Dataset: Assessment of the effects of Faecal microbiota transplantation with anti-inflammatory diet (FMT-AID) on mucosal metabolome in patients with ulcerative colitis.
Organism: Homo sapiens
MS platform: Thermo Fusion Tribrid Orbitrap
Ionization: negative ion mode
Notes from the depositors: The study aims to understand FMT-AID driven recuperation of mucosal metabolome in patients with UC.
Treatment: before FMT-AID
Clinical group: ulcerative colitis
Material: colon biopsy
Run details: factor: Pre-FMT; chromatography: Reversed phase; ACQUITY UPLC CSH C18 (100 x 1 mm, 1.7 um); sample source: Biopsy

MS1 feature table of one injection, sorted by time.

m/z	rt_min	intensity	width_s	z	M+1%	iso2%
166.975	2.30	4.2e4	74	-	-	-
198.075	2.30	3.8e4	14	-	-	-
264.982	2.30	3.5e4	19	-	-	-
423.096	2.30	3.4e4	14	-	-	-
112.999	2.30	3.3e4	182	-	-	-
361.108	2.30	3.2e4	12	-	-	-
344.006	2.30	3.2e4	19	-	-	-
404.111	2.30	3.1e4	12	-	-	-
353.080	2.30	3.0e4	16	-	-	-
386.242	2.30	2.7e4	38	-	-	-
230.013	2.30	2.7e4	14	-	-	-
350.071	2.30	2.6e4	14	-	-	-
293.009	2.30	2.4e4	16	-	-	-
576.285	2.30	2.2e4	9	-	-	-
445.190	2.30	2.2e4	12	-	-	-
358.105	2.30	1.8e4	9	-	-	-
414.929	2.30	1.7e4	12	-	-	-
328.034	2.30	1.7e4	9	-	-	-
193.035	2.30	1.7e4	313	-	-	-
248.987	2.30	1.6e4	9	-	-	-
415.071	2.30	1.5e4	9	-	-	-
511.002	2.30	1.5e4	11	-	-	-
104.928	2.30	1.5e4	19	-	-	-
175.025	2.33	2.7e5	16	1	6	-
213.010	2.33	1.2e5	14	-	-	-
129.976	2.33	1.1e5	34	-	-	-
317.022	2.33	5.9e4	16	-	-	-
181.938	2.33	5.7e4	41	-	-	-
123.009	2.33	5.5e4	419	-	-	-
152.986	2.33	5.4e4	63	-	-	-
265.990	2.33	4.7e4	18	-	-	-
103.920	2.33	4.5e4	108	-	-	-
326.982	2.33	4.2e4	21	-	-	-
166.999	2.33	4.0e4	41	-	-	-
157.014	2.33	3.9e4	16	-	-	-
431.096	2.33	3.5e4	14	-	-	-
432.031	2.33	3.4e4	14	-	-	-
145.014	2.33	3.1e4	77	-	-	-
476.111	2.33	3.1e4	12	-	-	-
396.077	2.33	2.8e4	14	-	-	-
508.185	2.33	2.6e4	11	-	-	-
89.026	2.33	2.3e4	20	-	-	-
559.183	2.33	2.3e4	12	-	-	-
274.023	2.33	2.2e4	16	-	-	-
132.946	2.33	2.1e4	32	-	-	-
159.965	2.33	2.0e4	34	-	-	-
121.944	2.33	1.9e4	70	-	-	-
380.099	2.33	1.9e4	12	-	-	-
213.125	2.33	1.9e4	18	-	-	-
285.032	2.33	1.8e4	12	-	-	-
327.990	2.33	1.8e4	12	-	-	-
146.082	2.33	1.7e4	12	-	-	-
231.136	2.33	1.7e4	25	-	-	-
542.081	2.33	1.6e4	9	-	-	-
402.111	2.33	1.6e4	9	-	-	-
378.944	2.33	1.6e4	10	-	-	-
226.997	2.33	1.5e4	25	-	-	-
497.104	2.33	1.5e4	46	-	-	-
260.009	2.33	1.5e4	10	-	-	-
88.040	2.36	2.7e5	16	-	-	-
275.011	2.36	2.6e5	21	1	6	-
198.039	2.36	1.8e5	14	-	-	-
336.061	2.36	1.6e5	26	1	11	-
155.010	2.36	5.4e4	79	-	-	-
215.029	2.36	4.8e4	14	-	-	-
238.913	2.36	4.4e4	23	-	-	-
217.083	2.36	4.1e4	14	-	-	-
194.906	2.36	3.7e4	106	-	-	-
128.072	2.36	3.2e4	23	-	-	-
188.010	2.36	3.2e4	14	-	-	-
491.159	2.36	2.3e4	9	-	-	-
250.001	2.36	2.3e4	12	-	-	-
246.063	2.36	2.2e4	10	-	-	-
319.001	2.36	1.9e4	14	-	-	-
273.015	2.36	1.8e4	14	-	-	-
258.147	2.36	1.7e4	23	-	-	-
330.062	2.36	1.6e4	26	-	-	-
250.011	2.36	1.5e4	10	-	-	-
321.016	2.39	2.1e5	19	1	11	-
278.019	2.39	8.7e4	25	-	-	-
369.000	2.39	4.9e4	186	-	-	-
360.064	2.39	4.1e4	12	-	-	-
201.906	2.39	3.8e4	55	-	-	-
212.981	2.39	2.7e4	23	-	-	-
194.928	2.39	2.5e4	99	-	-	-
394.961	2.39	2.0e4	14	-	-	-
231.015	2.39	1.9e4	19	-	-	-
266.027	2.39	1.7e4	10	-	-	-
205.036	2.39	1.5e4	23	-	-	-
326.973	2.42	5.5e4	21	-	-	-
88.004	2.42	3.4e4	385	-	-	-
280.014	2.42	3.3e4	21	-	-	-
91.005	2.42	2.6e4	26	-	-	-
161.009	2.42	2.5e4	30	-	-	-
96.962	2.42	2.2e4	42	-	-	-
456.992	2.42	1.7e4	16	-	-	-
148.008	2.42	1.7e4	14	-	-	-
268.045	2.42	1.5e4	10	-	-	-
182.991	2.45	1.7e5	37	-	-	-
199.982	2.45	7.4e4	26	-	-	-
